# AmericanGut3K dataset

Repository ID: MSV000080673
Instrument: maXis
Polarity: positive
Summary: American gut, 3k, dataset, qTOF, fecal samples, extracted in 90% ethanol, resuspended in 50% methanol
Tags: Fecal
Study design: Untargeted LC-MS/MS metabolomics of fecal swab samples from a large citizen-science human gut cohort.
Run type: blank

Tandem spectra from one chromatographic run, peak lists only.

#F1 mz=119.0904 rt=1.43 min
<peaks>
119.0888 , 100
78.9825 , 48
</peaks>

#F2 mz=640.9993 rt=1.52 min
<peaks>
641.0029 , 78
604.0349 , 46
602.0255 , 100
601.9876 , 46
568.5652 , 37
501.9890 , 44
486.0110 , 39
331.0062 , 37
309.9111 , 59
301.3080 , 67
285.2994 , 50
270.9252 , 50
214.9194 , 65
178.8697 , 76
</peaks>

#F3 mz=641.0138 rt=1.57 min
<peaks>
641.0073 , 67
617.9672 , 31
602.0268 , 100
561.9941 , 29
534.9151 , 34
500.7797 , 29
488.9721 , 29
477.9883 , 27
424.1677 , 35
422.0125 , 34
388.8885 , 26
358.9518 , 29
331.9558 , 38
156.0290 , 30
</peaks>

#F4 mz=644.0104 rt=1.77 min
<peaks>
644.0105 , 100
641.0016 , 13
602.0161 , 7
597.4813 , 3
583.0332 , 4
565.0963 , 3
541.9658 , 3
522.0103 , 3
515.1896 , 3
464.8359 , 3
355.2033 , 3
353.9083 , 3
333.9524 , 3
329.2401 , 3
</peaks>

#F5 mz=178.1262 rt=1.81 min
<peaks>
158.9614 , 50
154.9415 , 40
153.9567 , 45
151.9807 , 32
146.9606 , 39
137.0568 , 65
137.0000 , 61
131.9980 , 34
119.0503 , 85
91.0526 , 100
84.9515 , 47
</peaks>

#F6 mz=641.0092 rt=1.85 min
<peaks>
641.0104 , 100
602.0172 , 47
595.9655 , 33
553.7566 , 29
515.9626 , 26
393.9086 , 29
391.9883 , 24
386.3194 , 27
371.9313 , 34
333.9279 , 22
305.1667 , 25
248.9786 , 21
243.9332 , 35
155.9772 , 26
</peaks>

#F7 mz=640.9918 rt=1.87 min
<peaks>
617.9438 , 45
602.0228 , 100
601.8738 , 68
565.9813 , 83
548.2971 , 77
540.0046 , 53
510.7692 , 40
450.7596 , 43
435.2733 , 43
431.8537 , 43
393.9748 , 47
353.0038 , 62
335.2637 , 75
212.9786 , 38
</peaks>

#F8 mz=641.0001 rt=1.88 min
<peaks>
641.0019 , 100
630.7140 , 36
603.5024 , 39
601.9922 , 40
579.1929 , 32
543.0001 , 33
526.7679 , 36
500.8364 , 36
492.8732 , 32
491.8241 , 37
456.9813 , 32
392.9799 , 36
316.9480 , 36
273.9204 , 37
</peaks>

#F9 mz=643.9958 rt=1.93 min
<peaks>
641.5065 , 36
641.0059 , 100
602.0192 , 59
584.0137 , 28
582.0360 , 31
579.9527 , 28
518.0013 , 51
492.7649 , 24
448.7993 , 24
445.7701 , 24
413.9784 , 27
407.8313 , 25
186.9613 , 29
185.9441 , 31
</peaks>

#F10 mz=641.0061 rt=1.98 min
<peaks>
640.9976 , 100
624.4322 , 28
602.0248 , 82
583.3967 , 29
566.4617 , 28
562.7800 , 31
541.9747 , 45
415.8925 , 27
361.1689 , 33
312.1744 , 34
296.8942 , 31
284.0268 , 27
267.9560 , 40
116.0656 , 28
</peaks>

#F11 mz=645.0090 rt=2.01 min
<peaks>
645.0110 , 100
622.1097 , 23
603.0028 , 17
602.4492 , 17
582.7410 , 28
554.7293 , 23
513.5281 , 21
492.8974 , 17
472.1356 , 24
469.2315 , 23
432.9441 , 33
339.2270 , 38
331.9552 , 17
317.9874 , 22
</peaks>

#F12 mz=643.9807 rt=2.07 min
<peaks>
641.5090 , 11
640.9978 , 100
602.0266 , 24
588.7472 , 19
579.3030 , 13
537.7075 , 12
531.8027 , 11
490.7860 , 16
479.3111 , 15
466.8054 , 11
378.1142 , 11
357.3552 , 15
292.9004 , 11
195.0901 , 14
</peaks>

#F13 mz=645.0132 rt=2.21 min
<peaks>
645.0201 , 100
641.5009 , 84
630.6951 , 45
611.2744 , 37
589.7530 , 34
538.7174 , 32
518.0082 , 44
514.9416 , 34
446.7930 , 33
369.2175 , 47
364.8218 , 36
350.1317 , 36
224.9889 , 30
154.9477 , 44
</peaks>

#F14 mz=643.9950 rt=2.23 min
<peaks>
641.0045 , 100
582.0139 , 29
577.7288 , 26
473.9352 , 26
463.9007 , 35
445.9554 , 38
391.9942 , 28
373.9626 , 42
307.9600 , 23
306.9076 , 25
265.9486 , 23
229.9236 , 28
208.0128 , 26
183.9328 , 28
</peaks>

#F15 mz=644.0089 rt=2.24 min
<peaks>
644.0051 , 100
642.0084 , 6
641.5085 , 5
640.9976 , 20
602.0318 , 7
596.5649 , 5
577.9390 , 5
573.1978 , 6
557.8618 , 6
453.4442 , 6
284.9474 , 5
280.8656 , 5
222.9657 , 8
200.1387 , 7
</peaks>

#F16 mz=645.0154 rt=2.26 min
<peaks>
645.0125 , 100
641.4980 , 25
604.6900 , 21
604.0545 , 21
602.0387 , 50
600.9219 , 28
599.2885 , 21
584.9083 , 23
574.0970 , 26
552.9088 , 31
437.2284 , 20
248.9842 , 19
226.9124 , 27
222.9157 , 20
</peaks>

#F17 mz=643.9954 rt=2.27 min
<peaks>
641.0049 , 100
607.2712 , 16
602.0259 , 83
579.7164 , 16
560.1896 , 22
478.9714 , 20
473.8717 , 17
442.9597 , 16
394.7882 , 17
373.7922 , 18
353.9491 , 16
325.0199 , 20
278.0049 , 20
188.0346 , 17
</peaks>

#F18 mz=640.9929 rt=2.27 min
<peaks>
602.0154 , 72
583.0461 , 57
578.8774 , 61
533.0413 , 57
518.2007 , 54
502.9154 , 91
486.8154 , 67
374.9662 , 57
363.2499 , 65
361.1607 , 63
285.9474 , 74
271.9530 , 54
229.9774 , 100
186.9599 , 70
</peaks>

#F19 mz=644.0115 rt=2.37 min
<peaks>
644.0077 , 100
637.9776 , 10
617.9540 , 7
601.5175 , 8
583.9490 , 7
583.0112 , 7
538.0256 , 8
363.7931 , 9
277.1151 , 20
269.9317 , 6
264.8176 , 7
258.9172 , 7
254.9295 , 7
247.9276 , 8
</peaks>

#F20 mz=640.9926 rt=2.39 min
<peaks>
640.9982 , 62
602.0287 , 100
580.8229 , 38
479.8529 , 47
472.7057 , 38
455.9897 , 34
417.9809 , 41
345.8406 , 51
323.0212 , 38
289.9477 , 37
227.9802 , 40
218.0451 , 53
190.9109 , 46
179.9942 , 40
</peaks>

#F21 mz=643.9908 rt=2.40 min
<peaks>
642.0092 , 46
640.9971 , 100
640.9362 , 26
612.2654 , 28
604.8489 , 25
602.0416 , 45
599.0009 , 30
597.2502 , 26
583.9525 , 26
556.8199 , 31
459.9868 , 29
309.9500 , 39
271.0979 , 25
237.9345 , 28
</peaks>

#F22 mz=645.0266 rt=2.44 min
<peaks>
645.0266 , 100
642.1361 , 27
641.9766 , 32
619.9689 , 23
618.9531 , 21
609.1037 , 23
590.8861 , 18
477.7721 , 18
429.0201 , 29
390.1548 , 27
376.0162 , 17
357.0923 , 25
312.9060 , 20
160.1291 , 24
</peaks>

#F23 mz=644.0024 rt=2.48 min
<peaks>
644.0057 , 100
641.6456 , 7
641.0097 , 40
640.0155 , 10
617.9679 , 7
606.7714 , 11
602.0190 , 17
582.0297 , 9
539.0215 , 7
455.9789 , 12
444.9728 , 7
376.9585 , 8
292.0741 , 8
245.9420 , 8
</peaks>

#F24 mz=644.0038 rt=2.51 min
<peaks>
644.0112 , 100
641.0067 , 32
619.2299 , 8
602.0229 , 17
582.7991 , 9
574.7834 , 8
568.1126 , 8
520.8592 , 9
501.4544 , 8
488.5810 , 10
478.9846 , 8
468.3157 , 10
414.9760 , 8
244.8904 , 9
</peaks>

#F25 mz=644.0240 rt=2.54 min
<peaks>
641.5046 , 87
641.0129 , 100
602.0252 , 87
601.7112 , 36
584.0175 , 50
562.9911 , 33
562.0163 , 30
479.9927 , 31
477.9856 , 34
457.9653 , 40
456.9656 , 30
334.0434 , 54
299.7637 , 39
125.0911 , 27
</peaks>

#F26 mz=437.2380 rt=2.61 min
<peaks>
437.2337 , 100
430.9927 , 8
399.0347 , 5
393.8285 , 7
325.0110 , 5
303.7858 , 5
295.1885 , 6
286.8078 , 5
210.9240 , 10
196.9437 , 5
183.1388 , 9
182.0388 , 6
157.9651 , 6
156.9818 , 7
</peaks>

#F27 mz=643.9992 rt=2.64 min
<peaks>
644.0060 , 100
642.0329 , 11
641.4995 , 14
641.0315 , 12
640.9922 , 12
632.0134 , 9
602.0236 , 20
582.0461 , 13
542.0027 , 9
299.0107 , 12
264.9493 , 10
215.9975 , 10
190.9736 , 10
123.9985 , 11
</peaks>

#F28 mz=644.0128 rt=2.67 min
<peaks>
644.0104 , 100
641.4926 , 6
604.0667 , 5
603.0467 , 10
602.0145 , 15
582.0082 , 4
507.8486 , 6
459.7681 , 4
330.1638 , 5
316.9588 , 6
238.8242 , 5
236.8039 , 6
221.9268 , 5
167.0210 , 4
</peaks>

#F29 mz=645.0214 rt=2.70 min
<peaks>
645.0171 , 100
606.6889 , 23
602.0135 , 35
584.6822 , 28
548.8427 , 21
502.8528 , 20
467.1328 , 21
465.7841 , 26
437.9809 , 24
313.9347 , 25
298.8028 , 21
240.9644 , 18
198.9177 , 29
79.0216 , 19
</peaks>

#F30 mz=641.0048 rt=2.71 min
<peaks>
641.0046 , 100
637.9873 , 27
602.0300 , 39
601.9646 , 29
599.7769 , 22
576.4674 , 28
542.9910 , 29
517.1364 , 22
469.7928 , 35
429.4247 , 21
303.3197 , 22
271.9366 , 23
226.9192 , 20
192.9553 , 23
</peaks>

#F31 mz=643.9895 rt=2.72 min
<peaks>
641.0061 , 100
602.0225 , 54
586.9301 , 37
567.8358 , 30
553.9550 , 30
543.1032 , 37
518.0089 , 35
356.2455 , 40
336.9823 , 26
251.9863 , 38
247.9353 , 39
246.8661 , 47
233.9694 , 31
150.9741 , 28
</peaks>

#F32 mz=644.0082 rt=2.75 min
<peaks>
644.0101 , 100
641.5192 , 13
641.0013 , 26
637.9641 , 5
602.0267 , 15
539.9333 , 6
538.7780 , 5
455.9856 , 5
434.7115 , 5
394.7841 , 5
388.0609 , 8
259.9732 , 7
246.9208 , 5
184.9647 , 5
</peaks>

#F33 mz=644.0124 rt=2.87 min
<peaks>
644.0100 , 100
641.5023 , 8
641.2797 , 5
641.1967 , 5
640.9976 , 11
602.0280 , 9
582.6335 , 7
576.8102 , 4
562.0109 , 4
518.0153 , 4
407.8612 , 5
346.8644 , 4
342.9000 , 4
185.9519 , 5
</peaks>

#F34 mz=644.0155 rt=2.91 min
<peaks>
644.0098 , 100
642.5065 , 6
641.4898 , 8
641.0012 , 11
639.1409 , 7
606.9810 , 6
539.9482 , 7
404.7352 , 5
385.7884 , 5
309.9495 , 10
289.0125 , 6
288.9213 , 8
245.9309 , 6
212.9123 , 6
</peaks>

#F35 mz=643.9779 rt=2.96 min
<peaks>
641.5092 , 34
640.9953 , 100
630.9988 , 36
603.0230 , 31
602.0240 , 71
533.5026 , 28
517.9741 , 29
427.1294 , 26
387.1875 , 38
350.9746 , 33
336.9782 , 26
313.0516 , 30
217.9866 , 35
217.0730 , 24
</peaks>

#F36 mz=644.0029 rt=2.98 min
<peaks>
644.0095 , 100
641.4941 , 9
640.9187 , 8
609.5810 , 7
582.0089 , 8
568.0073 , 7
531.9088 , 7
525.8162 , 9
504.4857 , 10
477.9773 , 9
458.9488 , 7
309.9562 , 8
247.9352 , 7
212.9137 , 11
</peaks>

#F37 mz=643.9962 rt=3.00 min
<peaks>
641.0020 , 39
605.0029 , 36
602.0233 , 100
599.0599 , 36
597.2533 , 32
587.0106 , 43
575.5969 , 42
502.8746 , 37
469.7106 , 37
459.9761 , 30
438.6842 , 30
410.8305 , 30
317.0040 , 39
158.9617 , 36
</peaks>

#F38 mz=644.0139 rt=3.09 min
<peaks>
644.0058 , 100
531.0895 , 6
517.0769 , 7
511.9601 , 8
507.9277 , 6
443.7377 , 7
404.9588 , 7
361.0149 , 7
359.9805 , 6
351.6782 , 13
347.2047 , 7
311.9515 , 7
235.1305 , 7
190.0722 , 13
</peaks>

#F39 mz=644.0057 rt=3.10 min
<peaks>
644.0117 , 100
642.0027 , 5
641.5046 , 8
641.2256 , 6
641.0063 , 23
606.8662 , 6
602.4107 , 7
583.0353 , 6
548.9984 , 6
522.5496 , 6
242.9840 , 7
229.0397 , 7
225.9319 , 5
140.0674 , 6
</peaks>

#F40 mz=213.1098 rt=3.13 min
<peaks>
213.1081 , 100
188.9872 , 8
183.1318 , 5
172.9568 , 4
166.0566 , 7
165.9984 , 6
165.1264 , 6
151.0117 , 7
135.0463 , 7
131.9215 , 7
109.0689 , 10
84.9574 , 12
</peaks>

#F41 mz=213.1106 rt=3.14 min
<peaks>
213.1101 , 100
210.9843 , 9
172.9645 , 8
155.1027 , 14
149.9389 , 16
143.9998 , 17
143.0477 , 9
135.1181 , 12
131.9296 , 7
</peaks>

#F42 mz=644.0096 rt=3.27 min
<peaks>
644.0150 , 100
641.0051 , 21
622.0292 , 9
602.0204 , 18
598.7806 , 7
537.0009 , 10
504.8629 , 7
442.9469 , 7
411.9731 , 8
347.0048 , 9
310.9067 , 9
307.9619 , 12
302.7590 , 11
226.0905 , 7
</peaks>

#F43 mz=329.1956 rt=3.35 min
<peaks>
299.8421 , 43
287.1194 , 73
274.1849 , 46
252.1761 , 89
212.9182 , 54
177.1451 , 65
173.0601 , 65
170.9428 , 62
149.0123 , 100
137.0071 , 73
133.9742 , 65
96.0541 , 70
</peaks>

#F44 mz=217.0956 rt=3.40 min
<peaks>
215.0827 , 59
184.9576 , 39
177.0065 , 85
176.9454 , 90
176.8977 , 46
141.0928 , 83
133.9221 , 100
</peaks>

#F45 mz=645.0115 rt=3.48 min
<peaks>
645.0053 , 100
642.9855 , 64
624.0194 , 77
619.8809 , 64
574.1759 , 87
526.9855 , 67
506.1925 , 67
465.9816 , 62
397.1776 , 67
289.0367 , 79
235.8548 , 74
219.0517 , 72
149.9880 , 90
136.9307 , 85
</peaks>

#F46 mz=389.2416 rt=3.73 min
<peaks>
387.2365 , 100
380.8940 , 40
368.7483 , 20
367.0557 , 26
360.0135 , 22
346.9933 , 28
328.8170 , 27
311.1617 , 23
258.1499 , 33
242.2284 , 20
225.9395 , 18
192.8902 , 18
145.9674 , 26
133.1008 , 19
</peaks>

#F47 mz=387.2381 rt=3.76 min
<peaks>
387.2387 , 100
379.8253 , 8
376.9912 , 8
362.2258 , 7
348.1240 , 7
347.0083 , 7
335.2089 , 8
321.9391 , 9
319.8443 , 8
317.8232 , 7
201.0453 , 7
175.0120 , 9
135.1134 , 7
93.0741 , 10
</peaks>

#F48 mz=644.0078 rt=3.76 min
<peaks>
644.0054 , 100
642.2282 , 8
612.1772 , 8
602.0168 , 18
548.9354 , 12
546.9806 , 10
501.9989 , 8
432.9779 , 8
414.9630 , 8
376.8308 , 10
309.9570 , 8
254.9362 , 9
220.0167 , 8
115.9814 , 8
</peaks>

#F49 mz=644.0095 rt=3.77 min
<peaks>
644.0114 , 100
642.0079 , 7
641.5215 , 7
641.0026 , 19
602.0018 , 5
597.8993 , 6
563.0372 , 5
562.0210 , 15
528.9837 , 7
519.0010 , 6
458.8576 , 5
322.0632 , 8
301.0240 , 5
243.0274 , 7
</peaks>

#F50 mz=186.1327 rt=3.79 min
<peaks>
181.1278 , 45
174.9671 , 8
163.1146 , 100
161.1014 , 6
153.9581 , 9
145.0817 , 9
144.9884 , 9
127.0907 , 6
123.9480 , 8
107.0544 , 11
96.0174 , 8
83.0889 , 9
79.0174 , 9
75.0275 , 35
</peaks>

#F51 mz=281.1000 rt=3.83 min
<peaks>
281.1018 , 100
279.1638 , 7
278.8976 , 7
258.0418 , 10
246.9666 , 8
233.1938 , 6
226.9860 , 5
220.8550 , 5
216.8622 , 7
211.9451 , 8
201.0460 , 6
196.0679 , 8
195.0604 , 23
109.0624 , 14
</peaks>

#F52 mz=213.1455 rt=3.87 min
<peaks>
213.1456 , 100
211.0644 , 5
210.8977 , 5
195.1210 , 7
173.9145 , 4
172.9546 , 4
149.9392 , 9
143.9938 , 6
130.0968 , 11
</peaks>

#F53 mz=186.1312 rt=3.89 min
<peaks>
186.1322 , 22
181.1299 , 26
166.9840 , 8
164.1234 , 13
163.9948 , 7
163.1138 , 100
145.1087 , 12
143.0888 , 7
129.9713 , 7
127.0928 , 12
118.9423 , 17
117.9796 , 8
107.0531 , 7
95.0146 , 7
</peaks>

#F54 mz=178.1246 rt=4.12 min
<peaks>
178.1237 , 100
172.9515 , 6
159.9359 , 7
156.9736 , 6
154.0265 , 8
153.9812 , 7
141.9572 , 7
119.0489 , 22
81.0445 , 7
</peaks>

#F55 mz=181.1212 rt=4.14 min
<peaks>
181.1250 , 100
170.9641 , 5
163.1092 , 16
159.9695 , 11
141.9583 , 10
140.9449 , 6
139.9614 , 7
135.1162 , 13
97.9666 , 6
</peaks>

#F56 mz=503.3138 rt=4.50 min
<peaks>
503.3152 , 100
501.2723 , 8
500.3589 , 15
484.0524 , 8
466.2943 , 9
456.9683 , 9
452.0228 , 10
434.0216 , 9
385.1350 , 7
354.9072 , 8
227.1209 , 8
216.9127 , 7
192.0915 , 14
136.9286 , 10
</peaks>

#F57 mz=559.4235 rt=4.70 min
<peaks>
559.4240 , 24
542.3998 , 13
541.3843 , 38
515.0604 , 11
368.2662 , 16
349.2688 , 11
342.2030 , 14
336.9710 , 11
318.1586 , 19
269.0310 , 12
233.1720 , 21
227.1283 , 11
219.0614 , 14
117.0914 , 100
</peaks>

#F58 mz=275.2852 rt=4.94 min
<peaks>
253.0083 , 50
238.0807 , 68
233.0122 , 97
229.9405 , 94
213.9085 , 74
163.9033 , 74
88.0719 , 100
</peaks>

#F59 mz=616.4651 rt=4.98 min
<peaks>
616.4566 , 64
558.0204 , 59
540.0068 , 91
477.9882 , 54
393.9688 , 91
331.9546 , 74
329.9598 , 49
289.9456 , 48
269.9394 , 62
267.9401 , 57
246.9195 , 56
245.9389 , 100
243.9414 , 64
212.9155 , 57
</peaks>

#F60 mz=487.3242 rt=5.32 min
<peaks>
487.3252 , 100
448.8557 , 7
442.1831 , 7
419.9861 , 10
419.1733 , 11
412.5075 , 8
382.1429 , 8
355.2711 , 7
283.1138 , 9
272.1918 , 8
256.9769 , 9
223.0004 , 6
217.1043 , 6
141.1261 , 8
</peaks>

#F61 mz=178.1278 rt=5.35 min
<peaks>
172.9285 , 80
158.9666 , 60
153.9882 , 100
128.9534 , 60
119.0487 , 52
98.9858 , 48
</peaks>

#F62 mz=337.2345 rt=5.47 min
<peaks>
335.1611 , 100
335.1197 , 41
331.2028 , 35
308.2557 , 45
291.2016 , 35
291.1149 , 39
249.1879 , 64
221.1503 , 36
193.1324 , 23
176.9728 , 29
151.0926 , 36
97.0635 , 28
91.0561 , 46
85.1014 , 97
</peaks>

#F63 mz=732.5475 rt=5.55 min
<peaks>
732.5510 , 100
717.5367 , 23
715.5204 , 24
663.0486 , 23
594.9191 , 30
381.1431 , 19
345.0607 , 22
291.2102 , 38
233.1939 , 44
233.1686 , 40
224.1459 , 32
181.0957 , 23
133.9712 , 48
101.0726 , 20
</peaks>

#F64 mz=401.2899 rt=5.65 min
<peaks>
401.2866 , 100
399.2754 , 15
378.0033 , 8
255.1394 , 8
239.9638 , 8
227.9206 , 8
212.9132 , 11
185.9816 , 9
164.0781 , 8
149.1253 , 8
134.9771 , 12
133.9722 , 12
116.9627 , 9
115.9627 , 22
</peaks>

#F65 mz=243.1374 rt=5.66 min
<peaks>
243.1335 , 100
233.1522 , 17
226.1792 , 16
225.1426 , 21
207.0374 , 23
167.0824 , 14
167.0440 , 16
160.0535 , 23
115.9613 , 20
114.1373 , 11
109.0683 , 26
82.0255 , 19
</peaks>

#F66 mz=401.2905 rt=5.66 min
<peaks>
401.2910 , 100
378.0044 , 17
377.0034 , 18
366.9969 , 10
358.9943 , 21
355.9927 , 9
346.9959 , 19
299.9207 , 15
184.9347 , 8
177.9773 , 7
175.9735 , 7
133.9708 , 39
127.0382 , 8
115.9597 , 18
</peaks>

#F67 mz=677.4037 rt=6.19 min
<peaks>
677.3957 , 100
675.4365 , 7
631.3934 , 38
585.4004 , 15
573.3585 , 12
444.2420 , 6
346.3309 , 7
341.2049 , 7
299.1295 , 7
280.8474 , 8
195.0722 , 9
179.1129 , 7
142.9483 , 7
140.0498 , 8
</peaks>

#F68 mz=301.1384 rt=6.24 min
<peaks>
284.2882 , 32
283.2799 , 34
282.2757 , 100
254.1752 , 36
247.0883 , 51
230.0541 , 34
217.0839 , 36
205.8622 , 49
204.9243 , 57
196.1066 , 36
143.1168 , 57
141.9953 , 43
90.9757 , 47
</peaks>

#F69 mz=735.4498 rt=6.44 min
<peaks>
735.4460 , 100
715.4586 , 6
689.4525 , 7
672.9918 , 5
633.4063 , 7
611.9001 , 8
586.3348 , 10
480.3383 , 5
473.1158 , 9
321.7781 , 5
247.2459 , 6
147.0503 , 6
110.0702 , 5
89.0595 , 8
</peaks>

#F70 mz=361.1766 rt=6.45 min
<peaks>
361.1764 , 100
323.2375 , 8
297.2195 , 9
258.8259 , 7
254.8039 , 9
238.9685 , 6
225.1337 , 6
199.0692 , 6
191.9604 , 5
186.1327 , 5
99.9817 , 6
</peaks>

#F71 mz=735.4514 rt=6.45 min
<peaks>
735.4504 , 100
672.7851 , 8
643.4482 , 7
572.6291 , 8
482.2741 , 6
469.3086 , 6
437.1936 , 7
418.2996 , 8
355.1506 , 7
341.8227 , 6
324.1910 , 7
320.2292 , 7
203.1263 , 7
87.0421 , 6
</peaks>

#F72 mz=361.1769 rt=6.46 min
<peaks>
361.1754 , 100
359.1764 , 5
357.7930 , 4
352.1288 , 8
340.0416 , 10
315.2323 , 11
252.2453 , 6
240.9697 , 5
239.8865 , 5
143.0464 , 6
120.0807 , 4
85.0284 , 8
</peaks>

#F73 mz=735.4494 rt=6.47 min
<peaks>
735.4503 , 100
732.4960 , 13
715.0246 , 9
696.9983 , 10
690.4529 , 12
676.3563 , 9
632.4097 , 10
550.1438 , 11
467.3559 , 10
309.0467 , 11
306.2784 , 10
215.0677 , 9
169.0650 , 12
96.9203 , 9
</peaks>

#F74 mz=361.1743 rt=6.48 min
<peaks>
361.1757 , 100
359.2682 , 7
359.1971 , 5
328.1353 , 9
283.8351 , 7
279.0867 , 7
191.9588 , 10
</peaks>

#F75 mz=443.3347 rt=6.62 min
<peaks>
443.3310 , 100
441.3181 , 7
424.2558 , 11
405.1744 , 6
401.8478 , 10
371.2500 , 7
367.1693 , 6
296.0256 , 5
273.2299 , 6
255.1021 , 6
184.9825 , 9
142.9440 , 6
117.0913 , 8
99.0774 , 10
</peaks>

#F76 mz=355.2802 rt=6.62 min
<peaks>
355.2802 , 100
353.2890 , 15
349.3116 , 6
337.9113 , 11
331.3068 , 35
313.2974 , 12
307.0252 , 7
225.1097 , 6
200.8573 , 6
111.1184 , 14
95.0174 , 7
85.0926 , 6
77.0039 , 8
75.0264 , 8
</peaks>

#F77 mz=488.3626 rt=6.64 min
<peaks>
475.2629 , 73
431.2496 , 55
363.1386 , 76
350.9936 , 100
268.9681 , 97
261.7195 , 55
251.0523 , 73
175.1152 , 52
159.0338 , 85
155.9873 , 79
117.9965 , 100
</peaks>

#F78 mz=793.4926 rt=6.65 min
<peaks>
793.4985 , 100
791.2156 , 7
790.4894 , 7
773.6249 , 11
747.4872 , 15
706.9574 , 10
689.4727 , 8
677.3236 , 7
563.1767 , 14
510.2618 , 7
396.9028 , 9
376.2309 , 7
354.0598 , 7
89.0596 , 9
</peaks>

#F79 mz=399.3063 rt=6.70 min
<peaks>
399.3081 , 100
380.3249 , 5
378.6622 , 4
331.9513 , 5
321.3200 , 5
257.0032 , 4
246.9252 , 4
238.8565 , 5
223.1070 , 6
162.0128 , 6
131.9811 , 9
126.9949 , 5
115.9577 , 5
</peaks>

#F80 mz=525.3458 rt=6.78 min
<peaks>
525.3475 , 100
514.3548 , 9
509.3974 , 14
468.8013 , 8
427.1229 , 8
389.2492 , 14
327.1968 , 17
243.2865 , 7
236.9504 , 8
186.1219 , 11
144.0171 , 10
117.0912 , 9
101.0588 , 9
89.0600 , 8
</peaks>

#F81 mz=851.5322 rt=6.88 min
<peaks>
851.5391 , 100
849.5836 , 6
849.4992 , 6
848.5679 , 9
847.5852 , 8
805.5299 , 15
763.4585 , 6
684.5819 , 9
618.3663 , 7
494.2800 , 6
293.8987 , 8
254.0774 , 9
249.1081 , 6
227.1407 , 8
</peaks>

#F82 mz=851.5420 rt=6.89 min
<peaks>
851.5380 , 100
849.5793 , 3
848.5900 , 4
847.9592 , 3
847.5596 , 3
805.5686 , 4
805.5177 , 4
794.8834 , 3
759.3314 , 3
712.3940 , 4
638.4313 , 5
590.3458 , 5
342.2010 , 4
200.0657 , 5
</peaks>

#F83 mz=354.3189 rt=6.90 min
<peaks>
349.3141 , 18
332.3020 , 35
331.3018 , 100
314.2902 , 39
313.8172 , 23
295.2795 , 17
145.1123 , 35
131.0777 , 57
101.0397 , 19
95.0885 , 17
89.0377 , 33
85.0460 , 27
</peaks>

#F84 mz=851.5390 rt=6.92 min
<peaks>
851.5341 , 100
847.5841 , 10
837.9188 , 8
825.7796 , 14
819.0869 , 10
806.5303 , 19
805.5225 , 24
563.3771 , 8
470.8411 , 8
417.2274 , 10
348.9896 , 10
306.0834 , 9
173.9859 , 9
87.0466 , 13
</peaks>

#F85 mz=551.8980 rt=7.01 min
<peaks>
549.3609 , 27
543.3769 , 100
518.6723 , 24
508.4213 , 29
382.8093 , 24
332.2688 , 24
331.2262 , 28
255.1583 , 24
186.1234 , 34
178.8797 , 29
158.1212 , 27
117.0889 , 32
117.0720 , 32
115.0078 , 23
</peaks>

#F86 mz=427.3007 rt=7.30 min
<peaks>
427.3043 , 100
425.3612 , 3
425.2975 , 3
411.3372 , 4
410.7873 , 4
407.2893 , 4
326.7933 , 3
285.7984 , 3
284.8197 , 4
142.8275 , 3
127.1162 , 6
117.0926 , 5
111.1041 , 4
</peaks>

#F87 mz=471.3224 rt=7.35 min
<peaks>
471.3268 , 100
351.1425 , 5
304.8348 , 5
264.0449 , 5
198.0221 , 7
190.8941 , 6
179.1433 , 7
140.9706 , 6
121.0988 , 6
</peaks>

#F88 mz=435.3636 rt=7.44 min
<peaks>
433.3010 , 7
433.0303 , 4
418.1072 , 8
329.2458 , 4
319.0912 , 5
281.1039 , 4
270.8161 , 4
267.1695 , 8
194.9935 , 10
137.1345 , 13
116.9935 , 15
100.9867 , 5
98.9833 , 100
85.1058 , 7
</peaks>

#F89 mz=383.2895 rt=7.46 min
<peaks>
341.1884 , 100
320.8235 , 51
302.8227 , 54
203.1103 , 89
</peaks>

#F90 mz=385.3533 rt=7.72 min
<peaks>
383.2764 , 18
341.1821 , 5
339.3492 , 11
338.3395 , 100
304.3018 , 4
234.2292 , 5
209.1287 , 5
195.1655 , 5
184.1660 , 9
142.1137 , 6
126.1022 , 6
121.1012 , 6
121.0291 , 6
112.0914 , 6
</peaks>

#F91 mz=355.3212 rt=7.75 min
<peaks>
355.3236 , 18
333.2966 , 16
332.3895 , 9
332.3037 , 28
332.1919 , 9
331.3045 , 100
313.2923 , 12
147.0820 , 12
117.0729 , 16
95.0155 , 16
85.0477 , 12
79.0206 , 14
77.0042 , 19
75.0197 , 9
</peaks>
